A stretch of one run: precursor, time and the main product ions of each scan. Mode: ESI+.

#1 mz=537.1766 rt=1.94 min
LARGE [above 40% of base peak] at m/z 165.0547	182.0812.
MEDIUM [10-40%] at m/z 136.0757	194.0482.
SMALL [below 10%] at m/z 123.0444	147.0442	176.0374.

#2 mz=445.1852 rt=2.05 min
LARGE [above 40% of base peak] at m/z 194.0482.
MEDIUM [10-40%] at m/z 176.0376	268.0821	409.0995.
SMALL [below 10%] at m/z 124.0397	157.0500	178.0540	264.0541	265.0583	316.1377	336.0735	400.1588	427.1707.

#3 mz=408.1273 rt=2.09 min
LARGE [above 40% of base peak] at m/z 408.1296.
MEDIUM [10-40%] at m/z 230.0788	264.0543	390.1162.
SMALL [below 10%] at m/z 147.0439	190.0857	201.0372	212.0674	219.0466	220.0282	237.0287	246.0436	246.0700	282.0636	288.0535	306.0648	348.0748.

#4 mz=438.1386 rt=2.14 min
LARGE [above 40% of base peak] at m/z 230.0788	388.1001	438.1371.
MEDIUM [10-40%] at m/z 392.1194	406.1103	420.1270.
SMALL [below 10%] at m/z 132.1038	190.0869	212.0687	212.8953	230.1000	246.0730	266.0866	290.0871	302.0878	304.1031	360.1049	391.1206.

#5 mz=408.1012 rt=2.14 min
LARGE [above 40% of base peak] at m/z 264.0542	390.1165.
MEDIUM [10-40%] at m/z 230.0791	246.0439.
SMALL [below 10%] at m/z 65.0860	220.0282	282.0652	348.0748	393.7333.

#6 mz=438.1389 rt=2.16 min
LARGE [above 40% of base peak] at m/z 230.0789	388.1007	438.1376.
MEDIUM [10-40%] at m/z 392.1196	406.1119	420.1269.
SMALL [below 10%] at m/z 56.9033	59.9743	93.9867	190.0864	212.0672	259.9378	302.0879	331.0677.

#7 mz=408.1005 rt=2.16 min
LARGE [above 40% of base peak] at m/z 264.0544	390.1165.
MEDIUM [10-40%] at m/z 230.0784	246.0436.
SMALL [below 10%] at m/z 50.9170	82.8711	202.0174	232.0351	264.0273	282.0636	327.0693.

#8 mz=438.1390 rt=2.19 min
LARGE [above 40% of base peak] at m/z 230.0788	388.1007	392.1199	438.1368.
MEDIUM [10-40%] at m/z 406.1107	420.1273.
SMALL [below 10%] at m/z 97.9772	290.0876	373.2830.

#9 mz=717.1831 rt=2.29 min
LARGE [above 40% of base peak] at m/z 362.0880.
MEDIUM [10-40%] at m/z 298.0900	378.0829.
SMALL [below 10%] at m/z 347.0641.

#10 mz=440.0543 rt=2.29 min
LARGE [above 40% of base peak] at m/z 314.0541	394.0476.
MEDIUM [10-40%] at m/z 299.0108	332.0657	376.0655	412.0604.
SMALL [below 10%] at m/z 51.9996	58.9622	87.0012	194.0491	211.0114	219.0181	326.0541	353.4344	392.3945.

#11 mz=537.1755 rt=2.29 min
LARGE [above 40% of base peak] at m/z 165.0547	182.0813.
MEDIUM [10-40%] at m/z 136.0758	194.0483.
SMALL [below 10%] at m/z 119.0491	123.0444	147.0444	176.0372	327.0798.

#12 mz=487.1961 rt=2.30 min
LARGE [above 40% of base peak] at m/z 86.0970	132.1021	194.0483.
SMALL [below 10%] at m/z 176.0376.

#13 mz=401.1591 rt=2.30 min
LARGE [above 40% of base peak] at m/z 194.0484.
MEDIUM [10-40%] at m/z 163.0391	164.0427	176.0378.
SMALL [below 10%] at m/z 147.0441	148.0479	177.0544	178.0583	186.8848	209.1003	225.0942	239.1115	306.3726	375.9485	396.6926.

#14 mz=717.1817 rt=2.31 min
LARGE [above 40% of base peak] at m/z 362.0880.
MEDIUM [10-40%] at m/z 298.0893	378.0851.
SMALL [below 10%] at m/z 65.9035	78.8826	187.1246	319.1601	347.0634	537.5480.

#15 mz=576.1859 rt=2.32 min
LARGE [above 40% of base peak] at m/z 204.0657	221.0921.
MEDIUM [10-40%] at m/z 147.0440	188.0708	203.0806	208.0965.
SMALL [below 10%] at m/z 148.0475	160.0753	175.0864	194.0491	205.0972	209.1004	302.1399	391.1234	394.7415	408.0983	412.0916	487.2318.

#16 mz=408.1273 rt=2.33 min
LARGE [above 40% of base peak] at m/z 408.1317.
MEDIUM [10-40%] at m/z 230.0788	358.0569	390.1166.
SMALL [below 10%] at m/z 190.0849	198.0198	212.0683	216.0303	219.0472	246.0438	264.0544	268.9947	282.0643	300.0832	344.0598	358.0122	376.0663.

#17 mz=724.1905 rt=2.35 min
LARGE [above 40% of base peak] at m/z 194.0483.
MEDIUM [10-40%] at m/z 97.0289	354.0857.
SMALL [below 10%] at m/z 115.0393	161.0443	176.0379	222.0429.

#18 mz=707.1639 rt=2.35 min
LARGE [above 40% of base peak] at m/z 194.0483.
MEDIUM [10-40%] at m/z 97.0288	176.0376.
SMALL [below 10%] at m/z 115.0392	161.0445	291.7481	429.5173.

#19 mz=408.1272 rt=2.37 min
LARGE [above 40% of base peak] at m/z 408.1311.
MEDIUM [10-40%] at m/z 211.0967	230.0787	264.0545	390.1171.
SMALL [below 10%] at m/z 67.9745	88.1138	137.0597	216.0322	219.0491	220.0307	246.0442	282.0673	288.0547	358.0564	376.0724.

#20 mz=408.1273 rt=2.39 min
LARGE [above 40% of base peak] at m/z 408.1321.
MEDIUM [10-40%] at m/z 230.0790	264.0543	390.1167.
SMALL [below 10%] at m/z 82.8910	137.0597	190.0861	211.0967	216.0305	219.0475	246.0443	282.0655	288.0533	358.0564	376.0663.

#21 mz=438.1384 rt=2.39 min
LARGE [above 40% of base peak] at m/z 230.0789	388.1003	438.1380.
MEDIUM [10-40%] at m/z 392.1176	406.1136	420.1240.
SMALL [below 10%] at m/z 68.9418	82.8691	83.8725	190.0868	212.0688	246.0766	290.0875	302.0865	360.1060	361.6824	410.1326	426.9533.

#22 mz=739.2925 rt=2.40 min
LARGE [above 40% of base peak] at m/z 147.0442	208.0968	415.1869.
MEDIUM [10-40%] at m/z 190.0861.
SMALL [below 10%] at m/z 62.0607	179.1136	185.0914	397.1760	467.5697.

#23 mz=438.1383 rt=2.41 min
LARGE [above 40% of base peak] at m/z 230.0788	388.0999	438.1381.
MEDIUM [10-40%] at m/z 392.1184	406.1102	420.1259.
SMALL [below 10%] at m/z 150.9999	181.0113	190.0867	199.0212	212.0681	216.0309	266.0889	302.0866	331.0700	360.1057	374.0525	410.1277.

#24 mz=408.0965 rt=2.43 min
LARGE [above 40% of base peak] at m/z 230.0789	264.0544	376.0667	390.1171.
MEDIUM [10-40%] at m/z 246.0437	358.0574.
SMALL [below 10%] at m/z 80.1162	184.0663	216.0295	219.0477	237.0275	251.0460	282.0649	306.0649	348.0774	349.1074	373.8129.

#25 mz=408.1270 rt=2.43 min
LARGE [above 40% of base peak] at m/z 230.0790	264.0543	376.0666	390.1167.
MEDIUM [10-40%] at m/z 246.0435	358.0553.
SMALL [below 10%] at m/z 78.0818	94.8673	166.0723	216.0296	282.0656	306.0677	327.0703	348.0737	376.7205	390.0692	403.2946.

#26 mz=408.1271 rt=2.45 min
LARGE [above 40% of base peak] at m/z 408.1312.
MEDIUM [10-40%] at m/z 230.0787	264.0540	390.1166.
SMALL [below 10%] at m/z 196.0260	212.0680	216.0289	219.0170	219.0480	220.0291	246.0445	282.0650	300.0819	306.0669	306.0987	358.0564	376.0671	390.0693.

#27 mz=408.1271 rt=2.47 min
LARGE [above 40% of base peak] at m/z 408.1307.
MEDIUM [10-40%] at m/z 230.0791	264.0543	390.1161.
SMALL [below 10%] at m/z 73.0167	153.8195	153.9682	201.0374	216.0307	219.0483	246.0427	276.8992	282.0648	348.0688	358.0580	376.0675	377.3020	390.0687.

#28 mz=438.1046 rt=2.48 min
LARGE [above 40% of base peak] at m/z 181.0104	230.0788	374.0514	388.1001.
MEDIUM [10-40%] at m/z 151.0003	216.0302	392.1189	406.1112	420.1284.
SMALL [below 10%] at m/z 134.9751	190.0863	199.0217	236.2947	302.0867	360.1034	406.0712.

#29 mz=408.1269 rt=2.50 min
LARGE [above 40% of base peak] at m/z 408.1298.
MEDIUM [10-40%] at m/z 230.0788	264.0546	390.1165.
SMALL [below 10%] at m/z 212.0688	216.0305	219.0469	246.0444	282.0641	343.7924	358.0552	390.0686	390.1673.

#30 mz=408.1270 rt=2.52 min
LARGE [above 40% of base peak] at m/z 408.1296.
MEDIUM [10-40%] at m/z 230.0791	264.0544	390.1161.
SMALL [below 10%] at m/z 154.1333	167.0701	212.0678	246.0430	282.0648	348.0753	356.0892	358.0557.

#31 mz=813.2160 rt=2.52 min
LARGE [above 40% of base peak] at m/z 408.0968.
MEDIUM [10-40%] at m/z 426.1091	444.0719.
SMALL [below 10%] at m/z 148.0876	168.1932	171.9981	259.7444	264.0539	280.3180	378.7292	597.1127	726.4960.

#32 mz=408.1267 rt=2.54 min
LARGE [above 40% of base peak] at m/z 408.1296.
MEDIUM [10-40%] at m/z 230.0788	264.0542	390.1159.
SMALL [below 10%] at m/z 157.1391	167.0701	190.0865	201.0370	216.0300	220.0287	230.0578	246.0441	282.0657	300.0836	306.1014	358.0548	376.0706.

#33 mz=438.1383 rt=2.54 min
LARGE [above 40% of base peak] at m/z 230.0788	388.1002	438.1373.
MEDIUM [10-40%] at m/z 392.1194	406.1113	420.1266.
SMALL [below 10%] at m/z 50.9779	85.9557	190.0866	199.0210	212.0687	337.2451	360.1059.

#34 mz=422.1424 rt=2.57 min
LARGE [above 40% of base peak] at m/z 390.1184	422.1455.
MEDIUM [10-40%] at m/z 230.0788.
SMALL [below 10%] at m/z 212.0683	246.0736	264.0553	330.0617	358.0562	404.0964.

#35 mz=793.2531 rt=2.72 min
LARGE [above 40% of base peak] at m/z 408.1269	424.0899.
MEDIUM [10-40%] at m/z 280.0491.
SMALL [below 10%] at m/z 298.0598	416.0915.

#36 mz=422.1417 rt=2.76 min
LARGE [above 40% of base peak] at m/z 358.0566.
MEDIUM [10-40%] at m/z 390.1190.
SMALL [below 10%] at m/z 183.0268	216.0302	230.0790.

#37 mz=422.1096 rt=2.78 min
LARGE [above 40% of base peak] at m/z 358.0566	390.1169.
MEDIUM [10-40%] at m/z 230.0787.
SMALL [below 10%] at m/z 183.0272	198.0195	212.0686	216.0303	225.1485	246.0735	264.0542	300.0150.

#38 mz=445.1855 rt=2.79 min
LARGE [above 40% of base peak] at m/z 194.0483.
MEDIUM [10-40%] at m/z 147.0443	176.0374	208.0969	268.0814.
SMALL [below 10%] at m/z 157.0491	336.0748	359.0289	368.1337	409.1005.

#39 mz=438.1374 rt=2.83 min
LARGE [above 40% of base peak] at m/z 230.0788	388.0999	438.1373.
MEDIUM [10-40%] at m/z 406.1104	420.1253.
SMALL [below 10%] at m/z 59.9795	153.0731	157.9764	168.7972	177.8894	190.0862	212.0685	264.0524	302.0853	392.1159.

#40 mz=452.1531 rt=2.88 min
LARGE [above 40% of base peak] at m/z 388.1003	420.1267	452.1525.
MEDIUM [10-40%] at m/z 230.0788.
SMALL [below 10%] at m/z 190.0852	203.9687	212.0681	236.9507	264.0544	316.0495	334.0600	358.0598	360.1050	392.1304	393.3250	406.0810	434.1400.

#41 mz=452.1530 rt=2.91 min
LARGE [above 40% of base peak] at m/z 388.1001	452.1527.
MEDIUM [10-40%] at m/z 230.0789	420.1268.
SMALL [below 10%] at m/z 190.0861	212.0684	264.0540	316.0491	334.0606	336.0768	337.4138	358.0607	360.1056	392.1312	406.0823.

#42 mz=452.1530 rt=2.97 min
LARGE [above 40% of base peak] at m/z 388.1000	452.1526.
MEDIUM [10-40%] at m/z 230.0789	420.1263.
SMALL [below 10%] at m/z 190.0862	212.0677	264.0542	316.0510	334.0597	358.0597	360.1058	392.1291	406.0830.

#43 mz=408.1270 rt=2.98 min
LARGE [above 40% of base peak] at m/z 408.1267.
MEDIUM [10-40%] at m/z 230.0783	362.0579	390.1157.
SMALL [below 10%] at m/z 74.9717	219.0173	219.0466	236.0263	246.0428	264.0546	337.4029	380.0690.

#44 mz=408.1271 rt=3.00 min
LARGE [above 40% of base peak] at m/z 408.1269.
MEDIUM [10-40%] at m/z 362.0581	390.1163.
SMALL [below 10%] at m/z 160.9425	218.0152	230.0792	236.0253	260.0255	337.3816	337.4166	380.0681.

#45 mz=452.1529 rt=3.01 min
LARGE [above 40% of base peak] at m/z 388.1001	452.1525.
MEDIUM [10-40%] at m/z 212.0680	230.0789	420.1264.
SMALL [below 10%] at m/z 190.0859	199.0208	231.0486	264.0546	316.0492	334.0600	360.1049	392.1296	406.0817.

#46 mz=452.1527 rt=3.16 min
LARGE [above 40% of base peak] at m/z 388.1001.
MEDIUM [10-40%] at m/z 212.0679	230.0789	420.1266	452.1527.
SMALL [below 10%] at m/z 121.0286	190.0860	264.0539	316.0500	334.0606	360.1052.

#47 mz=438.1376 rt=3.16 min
LARGE [above 40% of base peak] at m/z 230.0788	388.1002	438.1372.
MEDIUM [10-40%] at m/z 406.1107	420.1252.
SMALL [below 10%] at m/z 179.1587	190.0861	199.0227	212.0676	262.0155	280.0263	314.0635	360.1062	392.1182.

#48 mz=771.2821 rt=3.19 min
LARGE [above 40% of base peak] at m/z 163.0389	224.0917.
MEDIUM [10-40%] at m/z 208.0974.
SMALL [below 10%] at m/z 147.0441	386.1439	404.0661	422.0756.

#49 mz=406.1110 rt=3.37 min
LARGE [above 40% of base peak] at m/z 230.0788	406.1073.
MEDIUM [10-40%] at m/z 388.1004.
SMALL [below 10%] at m/z 362.1209	374.1208.

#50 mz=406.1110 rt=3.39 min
LARGE [above 40% of base peak] at m/z 230.0788	406.1073.
MEDIUM [10-40%] at m/z 388.1000.
SMALL [below 10%] at m/z 362.1210	374.1211.

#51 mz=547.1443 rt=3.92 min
LARGE [above 40% of base peak] at m/z 547.1404.
MEDIUM [10-40%] at m/z 325.0699	331.0782	379.0810	391.0812	397.0926	409.0920	427.1024	481.1134	499.1230	511.1232	529.1354.
SMALL [below 10%] at m/z 147.0442	349.0781	433.0902	451.1029	463.1014	493.1137.

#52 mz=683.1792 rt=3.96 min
LARGE [above 40% of base peak] at m/z 207.0652.
MEDIUM [10-40%] at m/z 104.0710	132.0115	235.0747	315.0678.
SMALL [below 10%] at m/z 62.0608	86.0606	174.0219	175.0390	217.0641	351.1070	369.1178.

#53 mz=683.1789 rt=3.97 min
LARGE [above 40% of base peak] at m/z 207.0653.
MEDIUM [10-40%] at m/z 104.0710	132.0116	235.0748	315.0679.
SMALL [below 10%] at m/z 62.0609	86.0605	174.0221	175.0392	217.0634	325.0865	351.1068	369.1197.

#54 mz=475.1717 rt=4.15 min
LARGE [above 40% of base peak] at m/z 147.0441	208.0968.
MEDIUM [10-40%] at m/z 268.0814.
SMALL [below 10%] at m/z 124.0397	158.9965	177.0547	337.0692.

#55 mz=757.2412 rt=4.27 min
LARGE [above 40% of base peak] at m/z 757.2424.
MEDIUM [10-40%] at m/z 230.0786	392.1314	550.1522.
SMALL [below 10%] at m/z 192.0772	295.1742	371.1131	372.1175	374.1222	388.1008	390.1147	432.0048	432.1640	433.1686	449.2967	568.1617	739.2318.

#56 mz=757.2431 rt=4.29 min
LARGE [above 40% of base peak] at m/z 757.2427.
MEDIUM [10-40%] at m/z 230.0789	392.1318	550.1562	568.1647.
SMALL [below 10%] at m/z 129.0002	147.0447	190.0865	194.0487	208.0975	212.0687	374.1206	388.1010	390.1156	460.1232	688.5270	739.2310	745.7980.

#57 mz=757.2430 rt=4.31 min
LARGE [above 40% of base peak] at m/z 757.2429.
MEDIUM [10-40%] at m/z 230.0791	392.1326.
SMALL [below 10%] at m/z 82.8665	89.0370	121.0291	147.0438	152.0082	208.0966	244.8629	374.1211	388.1000	433.1698	460.8847	550.1561	568.1638	745.8032.

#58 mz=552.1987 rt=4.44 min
LARGE [above 40% of base peak] at m/z 190.0863	281.0920	299.1026	345.1081	552.1972.
MEDIUM [10-40%] at m/z 147.0441	208.0968	215.0814	227.0816	243.0765	269.0922	317.1132	327.0974.
SMALL [below 10%] at m/z 226.0864	253.0973	261.0875	273.0873	363.1184.

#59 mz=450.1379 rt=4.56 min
LARGE [above 40% of base peak] at m/z 450.1372.
MEDIUM [10-40%] at m/z 143.0316	288.0587.
SMALL [below 10%] at m/z 86.9976	141.0157	173.0414	190.0866	212.0680	215.9213	230.0808	243.0482	261.0581	270.0754	287.0548	330.0960	353.1380	390.1180	410.7294.

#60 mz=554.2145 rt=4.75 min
LARGE [above 40% of base peak] at m/z 257.0918	299.1027	311.1032	329.1131	347.1237.
MEDIUM [10-40%] at m/z 147.0441	196.0757	208.0758	208.0971	226.0868	254.0814	256.0970	282.0766	283.1075.
SMALL [below 10%] at m/z 175.1490	177.1644	281.0918	301.1179.

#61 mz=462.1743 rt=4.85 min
LARGE [above 40% of base peak] at m/z 230.0789	462.1734.
MEDIUM [10-40%] at m/z 388.1001.
SMALL [below 10%] at m/z 55.9753	82.8735	190.0853	212.0677	213.0796	259.0966	273.0936	282.1473	313.1266	360.1051	390.1163	444.1613.

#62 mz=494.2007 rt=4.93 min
LARGE [above 40% of base peak] at m/z 230.0788	388.1002.
MEDIUM [10-40%] at m/z 360.1052	420.1261	494.1979.
SMALL [below 10%] at m/z 190.0865	199.0213	212.0682	462.1728	476.1902.

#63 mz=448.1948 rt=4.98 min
LARGE [above 40% of base peak] at m/z 374.1210	448.1943.
MEDIUM [10-40%] at m/z 230.0786.

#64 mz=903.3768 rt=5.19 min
LARGE [above 40% of base peak] at m/z 147.0441	208.0969.
MEDIUM [10-40%] at m/z 165.0910.
SMALL [below 10%] at m/z 327.1439.

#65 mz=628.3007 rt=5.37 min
LARGE [above 40% of base peak] at m/z 355.1537	369.1696.
MEDIUM [10-40%] at m/z 267.1378	311.1287	337.1435	373.1639	387.1797	416.2067	466.2440.
SMALL [below 10%] at m/z 163.0390	205.0495	309.1482	311.1641	329.1376	329.1753	372.1801	434.2166	448.2314.

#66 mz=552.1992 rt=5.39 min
LARGE [above 40% of base peak] at m/z 147.0441	208.0969	345.1084.
MEDIUM [10-40%] at m/z 190.0863	269.0918	272.0918	281.0922	299.1026	327.0988.
SMALL [below 10%] at m/z 165.0912	207.0654	237.1020	243.0770	245.0916	273.0870	285.0884	297.0869	309.0871.

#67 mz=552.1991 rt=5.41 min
LARGE [above 40% of base peak] at m/z 147.0440	208.0970	281.0925	299.1024	345.1078.
MEDIUM [10-40%] at m/z 190.0861	269.0928	272.0912	273.0869	327.0972.
SMALL [below 10%] at m/z 121.8479	215.0830	227.0817	237.1025	245.0916	285.0865	309.0858	541.5409.

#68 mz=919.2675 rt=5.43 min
LARGE [above 40% of base peak] at m/z 337.1068.
MEDIUM [10-40%] at m/z 137.0599	201.0546	305.0810	325.1075	355.1179.
SMALL [below 10%] at m/z 231.0662	277.0863	309.1114	319.0971	337.0712	409.0905	415.1041	427.1028	487.1635	547.1415	769.2131	799.2200.

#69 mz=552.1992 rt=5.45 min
LARGE [above 40% of base peak] at m/z 147.0441	281.0921	299.1027	327.0977	345.1082.
MEDIUM [10-40%] at m/z 190.0863	208.0969	269.0918	272.0918	273.0869	285.0871.
SMALL [below 10%] at m/z 130.0652	235.0866	237.1023	243.0767	245.0917	268.0841	297.0868.

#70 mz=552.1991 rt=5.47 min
LARGE [above 40% of base peak] at m/z 147.0441	281.0920	299.1027	327.0976	345.1081.
MEDIUM [10-40%] at m/z 190.0864	208.0968	237.1024	269.0917	272.0909	273.0869.
SMALL [below 10%] at m/z 215.0814	235.0867	243.0768	245.0929	253.0974	268.0837	285.0874.

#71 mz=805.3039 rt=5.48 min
LARGE [above 40% of base peak] at m/z 147.0441	208.0969.
MEDIUM [10-40%] at m/z 190.0863.
SMALL [below 10%] at m/z 360.0923	366.1186	378.1023	506.1295	524.1419	567.1817	585.1911.

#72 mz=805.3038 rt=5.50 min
LARGE [above 40% of base peak] at m/z 147.0441	208.0969.
MEDIUM [10-40%] at m/z 190.0862.
SMALL [below 10%] at m/z 360.0933	378.1016	506.1284	524.1415	567.1855	585.1888.

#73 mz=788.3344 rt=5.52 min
LARGE [above 40% of base peak] at m/z 147.0441	208.0969.
MEDIUM [10-40%] at m/z 190.0865.
SMALL [below 10%] at m/z 66.0830	69.0343	97.0289	113.0316	181.9483	296.1194	334.1115	348.1060	366.1189	410.2219	480.1497	526.8513.

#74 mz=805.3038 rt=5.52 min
LARGE [above 40% of base peak] at m/z 147.0441	208.0969.
MEDIUM [10-40%] at m/z 190.0863.
SMALL [below 10%] at m/z 74.9699	101.0402	115.0944	273.0928	287.8525	378.1042	434.9023	506.1202	524.1431	543.5873	567.1816	771.2576.

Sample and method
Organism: Pachystachys lutea
Mass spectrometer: Orbitrap Fusion
Study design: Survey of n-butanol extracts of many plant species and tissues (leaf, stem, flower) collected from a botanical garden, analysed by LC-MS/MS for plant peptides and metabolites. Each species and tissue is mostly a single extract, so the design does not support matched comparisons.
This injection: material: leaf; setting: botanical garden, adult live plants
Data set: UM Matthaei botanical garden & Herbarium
